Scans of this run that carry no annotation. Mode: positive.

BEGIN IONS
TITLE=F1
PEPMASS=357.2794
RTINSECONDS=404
357.278 100
161.132 20
221.156 17
135.116 16
189.166 15
147.119 12
151.114 9
181.122 7
247.171 7
355.248 7
233.155 6
149.094 6
275.195 6
341.245 6
171.115 6
121.101 6
115.047 5
209.160 5
339.332 5
95.082 5
215.188 5
243.193 5
81.071 5
133.100 5
165.091 5
294.964 5
155.085 5
122.104 4
165.127 4
258.245 4
345.782 4
352.053 4
276.201 4
282.109 4
109.067 4
201.981 4
END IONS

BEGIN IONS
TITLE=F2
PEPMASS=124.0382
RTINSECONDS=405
124.039 100
84.965 33
END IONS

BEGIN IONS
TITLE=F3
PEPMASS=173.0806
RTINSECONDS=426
173.083 100
150.012 28
149.940 21
168.056 12
160.000 10
133.969 9
168.994 9
155.145 7
132.006 6
END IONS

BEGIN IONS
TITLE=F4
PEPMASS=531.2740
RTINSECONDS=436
119.087 100
531.278 27
118.086 23
133.068 15
263.129 14
437.195 13
397.199 12
120.090 8
91.057 7
411.181 7
111.045 6
307.123 5
485.177 4
END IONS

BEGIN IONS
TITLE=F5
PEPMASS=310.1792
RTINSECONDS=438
310.179 100
220.063 9
249.114 9
83.053 9
223.000 8
265.081 8
254.094 7
298.099 7
140.967 6
223.110 6
193.162 6
177.091 6
308.350 6
226.087 5
290.164 5
141.075 5
195.101 5
226.948 5
98.105 5
135.081 5
293.215 5
125.098 4
266.103 4
END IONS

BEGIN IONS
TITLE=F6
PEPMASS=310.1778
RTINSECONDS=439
310.176 100
83.055 15
229.987 15
248.907 14
293.217 14
104.107 12
257.155 12
262.065 12
288.730 10
98.014 10
248.140 10
104.059 9
240.097 9
259.126 9
288.122 9
105.002 9
200.967 8
263.039 8
214.076 8
302.093 8
180.957 8
271.255 8
291.175 8
286.060 7
270.898 6
131.082 6
308.243 5
220.858 5
235.001 5
END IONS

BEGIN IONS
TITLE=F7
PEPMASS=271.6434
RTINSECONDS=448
263.145 100
235.200 79
149.017 77
125.007 69
200.048 69
267.119 69
216.981 65
184.078 62
176.142 54
174.070 52
186.136 50
240.101 50
200.150 48
206.937 46
253.033 46
162.943 40
192.961 40
242.120 40
265.154 35
265.701 35
159.120 33
256.129 33
236.991 29
238.855 25
126.944 23
END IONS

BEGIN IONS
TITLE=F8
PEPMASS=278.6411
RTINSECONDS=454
240.097 100
136.933 60
184.074 60
104.111 59
112.991 50
167.047 48
149.136 45
240.035 40
228.981 39
149.012 36
180.962 35
157.155 33
107.088 32
238.111 32
190.963 31
137.096 31
249.107 28
185.082 25
207.103 25
270.131 25
216.983 24
225.132 24
125.133 23
83.051 23
257.109 23
197.117 22
258.034 22
157.117 21
231.213 21
181.963 20
194.964 20
END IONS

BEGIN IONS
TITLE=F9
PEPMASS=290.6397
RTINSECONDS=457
184.071 100
180.964 92
104.108 83
136.928 81
79.056 69
228.978 65
118.922 64
240.098 58
169.065 53
112.994 51
184.052 49
86.099 43
246.991 42
254.132 36
105.070 33
159.118 33
241.086 31
281.087 31
202.054 30
210.965 29
216.976 29
93.071 28
183.075 27
198.960 27
258.043 27
81.070 25
END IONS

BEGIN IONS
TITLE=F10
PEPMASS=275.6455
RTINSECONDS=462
240.102 100
104.111 57
214.941 53
172.956 39
274.138 39
121.103 39
274.014 38
79.053 34
256.005 34
81.074 30
188.924 30
146.012 29
270.968 28
86.100 27
184.069 25
254.996 25
139.036 25
269.983 25
190.920 24
219.057 24
160.043 22
207.927 22
241.076 22
167.043 21
239.073 21
269.061 21
151.890 20
153.005 20
181.008 20
END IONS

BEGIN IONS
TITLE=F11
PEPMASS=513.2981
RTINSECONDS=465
513.301 100
104.108 63
457.234 61
458.242 18
146.986 12
86.100 11
476.318 9
311.260 9
184.074 8
140.067 7
447.191 7
473.194 6
457.178 5
125.002 5
494.327 4
300.103 4
164.995 4
476.248 4
240.103 3
479.042 3
468.247 3
337.157 3
276.144 3
181.026 3
216.978 3
477.299 3
219.207 3
312.266 3
413.212 3
435.170 3
496.321 3
END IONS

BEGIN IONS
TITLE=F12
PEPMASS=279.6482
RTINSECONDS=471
184.074 100
240.101 86
124.999 37
216.981 32
270.151 31
228.979 21
104.108 20
162.948 16
241.109 13
254.996 12
136.934 11
246.987 11
86.096 11
181.027 9
243.128 9
198.969 8
167.049 8
237.192 7
118.921 7
257.983 6
228.956 6
END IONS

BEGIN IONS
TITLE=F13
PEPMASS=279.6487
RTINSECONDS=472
240.098 100
184.076 68
172.954 29
228.983 29
124.994 28
270.149 26
112.993 21
131.005 21
210.972 19
136.931 18
216.979 17
184.031 16
86.097 15
169.051 15
278.007 14
104.106 14
270.092 13
210.087 13
93.072 12
124.120 12
181.019 11
END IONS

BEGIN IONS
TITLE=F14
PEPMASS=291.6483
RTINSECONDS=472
240.100 100
184.072 98
104.107 40
95.087 32
246.994 32
216.980 25
124.996 24
198.967 23
181.028 21
131.003 18
136.929 18
177.055 18
172.954 17
228.974 16
85.099 15
162.945 14
124.985 14
166.069 14
167.047 14
175.149 13
261.153 13
149.019 13
252.925 13
289.702 13
180.955 12
184.039 12
270.152 12
196.058 11
END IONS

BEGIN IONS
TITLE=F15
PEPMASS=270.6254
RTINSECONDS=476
154.941 100
228.977 85
190.966 84
136.931 59
172.952 58
214.966 54
246.991 52
120.979 41
135.111 39
231.029 37
111.042 33
209.817 33
136.910 31
259.176 30
110.975 29
192.968 29
212.982 29
246.098 29
211.103 28
162.941 27
208.970 26
229.094 26
227.125 25
249.855 25
99.081 24
118.919 22
195.116 22
242.182 22
118.060 21
201.042 21
214.199 21
215.157 21
230.991 20
END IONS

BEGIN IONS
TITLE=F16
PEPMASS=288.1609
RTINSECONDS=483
184.074 100
277.156 77
240.099 74
136.933 32
124.998 24
268.147 24
154.942 14
286.157 14
198.970 13
274.326 10
131.003 10
172.953 10
139.035 9
86.090 9
240.144 8
118.921 8
178.082 8
213.942 8
168.048 7
239.012 7
279.144 7
268.338 7
276.891 7
END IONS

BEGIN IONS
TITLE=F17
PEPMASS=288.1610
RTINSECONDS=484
184.073 100
240.101 93
277.155 77
198.969 29
125.001 28
136.933 23
167.042 22
258.044 19
112.993 19
216.984 17
118.919 16
268.152 16
286.163 16
104.106 14
154.944 13
149.012 12
276.878 12
86.099 9
181.029 9
210.093 9
228.972 9
241.103 9
180.958 8
135.927 7
267.968 7
185.079 6
210.971 6
185.020 6
END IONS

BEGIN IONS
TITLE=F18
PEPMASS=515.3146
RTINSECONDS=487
515.313 100
313.275 79
146.983 62
459.251 46
184.075 38
314.280 14
86.097 13
240.101 10
104.107 9
125.000 8
164.992 5
460.250 5
496.341 5
180.958 5
449.208 4
258.110 4
322.960 4
485.774 4
257.245 3
123.116 3
END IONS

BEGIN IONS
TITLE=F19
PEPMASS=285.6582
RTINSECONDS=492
184.073 100
277.154 71
104.108 60
136.930 49
190.961 39
210.970 39
112.992 38
216.979 37
167.050 36
198.969 36
180.955 35
172.950 29
240.102 28
278.933 23
270.968 21
86.092 20
166.066 20
256.123 20
181.974 20
198.937 18
85.103 17
276.844 17
109.099 15
131.001 15
162.105 15
162.950 15
166.856 15
171.945 15
END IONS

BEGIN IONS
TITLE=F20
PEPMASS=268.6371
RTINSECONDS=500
198.968 100
184.076 77
111.117 68
265.255 66
198.080 64
163.956 60
214.950 60
226.937 60
174.953 58
203.153 57
259.115 57
228.978 55
149.012 53
263.074 53
121.104 51
231.961 51
241.101 47
112.990 40
242.139 40
190.967 38
207.176 38
243.970 38
247.247 38
251.230 38
206.099 36
262.935 36
267.109 36
END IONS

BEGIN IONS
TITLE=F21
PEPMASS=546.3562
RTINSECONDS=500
546.354 100
184.075 98
544.336 62
146.983 24
339.290 21
485.265 19
104.107 16
486.272 9
340.291 7
86.098 6
185.081 6
528.345 5
124.998 4
441.254 4
258.107 4
363.293 4
END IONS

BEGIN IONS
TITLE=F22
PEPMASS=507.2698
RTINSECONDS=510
507.271 100
184.074 97
195.003 22
313.277 16
104.108 11
185.076 9
176.992 9
365.305 7
327.291 7
504.765 6
269.040 6
125.001 6
314.273 5
415.224 4
END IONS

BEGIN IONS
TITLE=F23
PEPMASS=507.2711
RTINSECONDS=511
507.271 100
184.073 39
195.003 24
313.277 15
365.308 15
327.290 13
176.993 13
314.279 5
504.267 5
415.221 5
104.105 4
125.001 4
86.098 3
433.224 3
505.339 3
339.284 3
269.045 2
340.264 2
185.128 2
495.263 2
228.981 2
258.111 2
95.086 2
337.273 2
340.295 2
366.316 2
492.348 2
504.768 2
185.081 2
362.183 2
END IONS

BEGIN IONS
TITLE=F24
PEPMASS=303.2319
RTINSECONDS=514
303.235 100
285.226 35
136.933 33
271.126 32
246.990 30
133.104 27
290.163 26
167.048 25
228.978 24
104.108 24
262.122 24
145.102 21
184.073 20
210.964 19
125.009 19
154.941 18
190.963 18
286.222 17
292.153 17
143.083 16
149.136 16
161.134 16
180.959 16
147.117 15
267.212 15
119.086 14
89.058 13
129.071 13
179.115 12
234.109 12
243.120 12
280.129 12
285.004 12
105.134 11
189.163 11
190.101 11
END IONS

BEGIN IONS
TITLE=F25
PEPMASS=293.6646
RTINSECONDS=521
184.075 100
240.101 48
112.997 36
228.979 34
172.955 33
210.966 28
285.152 27
216.981 23
86.098 23
158.044 22
224.104 18
104.109 17
79.054 17
154.944 16
246.989 16
136.932 16
118.921 16
251.105 14
149.019 13
81.091 12
198.967 12
264.125 11
185.073 11
163.019 10
255.093 10
261.183 10
167.022 9
261.041 9
277.216 9
151.006 9
END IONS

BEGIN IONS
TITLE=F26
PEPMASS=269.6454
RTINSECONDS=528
244.265 100
254.250 26
136.931 21
139.010 18
236.097 17
242.190 16
213.090 15
215.993 15
154.943 13
123.113 12
235.062 12
85.100 12
213.953 12
226.122 12
190.963 11
95.086 10
184.108 10
268.122 10
137.045 6
END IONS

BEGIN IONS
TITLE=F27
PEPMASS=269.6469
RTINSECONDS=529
244.260 100
254.255 39
228.231 29
226.251 18
97.094 16
243.192 16
85.105 15
219.044 15
254.214 14
143.004 14
149.088 12
251.227 12
231.968 12
94.073 11
199.114 11
172.980 10
245.796 10
END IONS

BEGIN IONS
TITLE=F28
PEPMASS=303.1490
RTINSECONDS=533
88.041 100
292.141 69
246.992 59
136.932 59
228.980 49
172.952 47
154.945 46
299.676 37
190.963 32
240.103 27
184.072 26
125.002 20
291.172 19
118.923 17
229.973 14
301.149 13
180.961 11
286.003 11
283.133 10
210.970 10
241.981 10
174.950 9
175.150 9
259.977 9
291.800 8
258.039 8
END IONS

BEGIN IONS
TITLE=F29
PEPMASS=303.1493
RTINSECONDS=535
154.942 100
172.952 97
88.040 95
228.980 86
136.933 84
279.150 84
190.965 55
270.146 48
210.970 43
118.922 42
292.144 36
246.991 34
288.154 24
286.002 17
289.157 15
235.921 12
283.142 11
174.948 11
240.095 11
233.976 11
281.857 11
282.176 11
269.885 10
290.163 10
212.980 10
229.989 9
286.301 8
END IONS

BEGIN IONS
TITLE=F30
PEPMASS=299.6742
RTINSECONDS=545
299.675 100
184.071 38
172.952 25
104.113 24
263.239 21
254.995 19
169.042 16
228.984 16
198.968 16
131.004 14
281.146 14
181.025 12
211.962 12
165.023 12
267.234 12
242.007 11
180.952 11
86.097 10
154.944 10
255.161 10
285.261 10
94.938 10
163.856 9
135.923 9
291.341 9
190.960 8
251.164 8
281.251 8
212.979 8
270.041 8
END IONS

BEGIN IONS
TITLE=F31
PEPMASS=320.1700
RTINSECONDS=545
291.169 100
184.077 89
299.675 67
290.888 55
124.999 54
258.028 45
290.987 42
240.112 38
314.062 38
246.985 36
210.969 33
292.687 32
163.156 31
317.978 29
258.051 28
270.137 28
289.862 28
300.170 28
257.946 27
276.028 27
180.950 25
248.135 23
254.951 22
274.962 22
303.239 21
245.104 20
126.067 19
214.963 18
314.022 18
133.088 17
162.947 17
216.970 17
311.179 17
254.973 16
END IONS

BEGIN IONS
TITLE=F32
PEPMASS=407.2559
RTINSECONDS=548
169.026 100
113.000 21
407.259 17
170.030 10
169.000 8
END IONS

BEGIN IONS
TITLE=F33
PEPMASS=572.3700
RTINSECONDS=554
572.368 100
513.294 69
104.107 26
146.982 15
514.297 12
367.317 12
86.098 10
184.075 9
569.354 8
569.863 7
341.299 5
539.944 5
488.285 4
536.995 4
368.323 4
294.676 4
478.323 4
514.215 4
515.300 4
551.562 3
557.324 3
117.093 3
243.289 3
258.046 3
342.301 3
550.392 3
466.757 3
570.290 3
180.952 3
513.218 3
301.290 3
349.160 3
521.182 3
541.495 3
510.531 3
END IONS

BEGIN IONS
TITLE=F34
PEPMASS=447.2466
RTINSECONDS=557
447.247 100
313.274 13
134.983 9
445.260 5
339.232 4
184.073 4
109.102 4
209.024 4
398.762 3
337.274 3
82.076 3
192.920 3
415.247 3
304.171 3
313.209 2
338.213 2
353.025 2
196.978 2
372.912 2
274.095 2
329.201 2
399.063 2
429.365 2
445.137 2
314.264 2
402.273 2
427.294 2
169.029 2
439.276 2
124.086 2
135.115 2
348.162 2
182.083 2
415.201 2
227.205 2
316.320 2
END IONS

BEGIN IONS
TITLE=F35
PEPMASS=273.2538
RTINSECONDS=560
273.254 100
204.982 28
241.113 25
168.958 24
250.124 17
91.051 16
244.084 16
85.103 15
95.089 15
190.965 14
152.017 13
251.123 13
255.136 13
259.128 12
118.920 12
210.947 12
249.081 12
143.963 11
156.993 10
219.140 10
252.090 10
113.132 10
253.122 10
121.102 9
270.010 7
END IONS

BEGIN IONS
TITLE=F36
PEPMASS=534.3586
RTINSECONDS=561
534.352 100
393.337 48
184.075 23
531.391 14
516.350 11
393.299 6
104.103 6
216.061 6
359.255 5
362.340 5
532.392 4
285.899 4
352.108 4
195.014 4
341.299 4
394.349 4
203.139 3
350.898 3
517.354 3
177.000 3
321.151 3
390.281 3
449.213 3
127.039 3
336.846 3
137.130 3
149.136 3
179.105 3
203.108 3
262.257 3
173.000 3
306.236 3
469.987 3
478.329 3
489.152 3
529.534 3
END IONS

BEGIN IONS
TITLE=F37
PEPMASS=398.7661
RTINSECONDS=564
337.205 100
398.764 82
339.221 48
355.217 43
331.219 31
357.234 31
163.018 24
313.200 22
319.190 18
357.206 18
338.208 16
341.191 15
379.252 14
181.030 11
171.035 10
97.100 9
125.000 9
361.212 9
376.207 9
86.094 9
332.999 9
164.018 9
317.192 8
170.039 8
227.139 8
300.293 8
95.085 7
147.048 7
396.377 7
218.921 7
356.164 7
END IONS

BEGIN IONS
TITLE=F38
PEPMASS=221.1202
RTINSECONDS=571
221.119 100
149.013 21
95.087 19
212.080 17
112.993 15
171.119 15
212.108 13
203.166 13
91.056 12
109.101 10
188.118 9
181.043 9
98.978 9
105.034 9
184.109 9
131.091 8
167.024 8
189.031 7
164.065 5
148.121 4
END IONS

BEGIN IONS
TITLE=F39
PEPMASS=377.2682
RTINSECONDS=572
377.265 100
287.240 12
201.945 10
269.233 10
203.178 10
334.242 9
79.054 8
368.208 8
133.091 8
243.138 8
324.178 8
265.182 7
319.219 7
264.254 7
99.116 7
271.205 6
323.122 6
85.064 6
91.056 6
222.893 6
361.280 5
189.166 5
199.155 5
213.002 5
335.153 5
121.067 5
303.271 5
304.113 5
157.098 5
115.057 5
171.119 5
175.136 5
187.144 5
163.149 4
197.132 4
181.131 4
END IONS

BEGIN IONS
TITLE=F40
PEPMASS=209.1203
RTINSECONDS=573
209.120 100
181.107 42
149.014 31
131.001 16
167.028 15
135.109 11
162.008 11
97.063 10
176.978 10
109.145 9
150.014 9
83.042 9
84.963 9
147.117 9
141.985 8
200.121 8
145.099 8
179.025 7
189.113 7
149.094 6
104.061 5
193.858 5
172.128 4
END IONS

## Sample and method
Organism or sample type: Mus musculus
Mass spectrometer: Bruker impact HD (Q-TOF)
Study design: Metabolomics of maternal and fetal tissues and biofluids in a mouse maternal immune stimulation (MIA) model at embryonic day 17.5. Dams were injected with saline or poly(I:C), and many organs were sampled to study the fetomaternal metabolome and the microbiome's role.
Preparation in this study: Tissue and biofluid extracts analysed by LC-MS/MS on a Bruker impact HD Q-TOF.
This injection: time: embryonic day 17.5; treatment: poly(I:C) (maternal immune stimulation); material: colon
Title: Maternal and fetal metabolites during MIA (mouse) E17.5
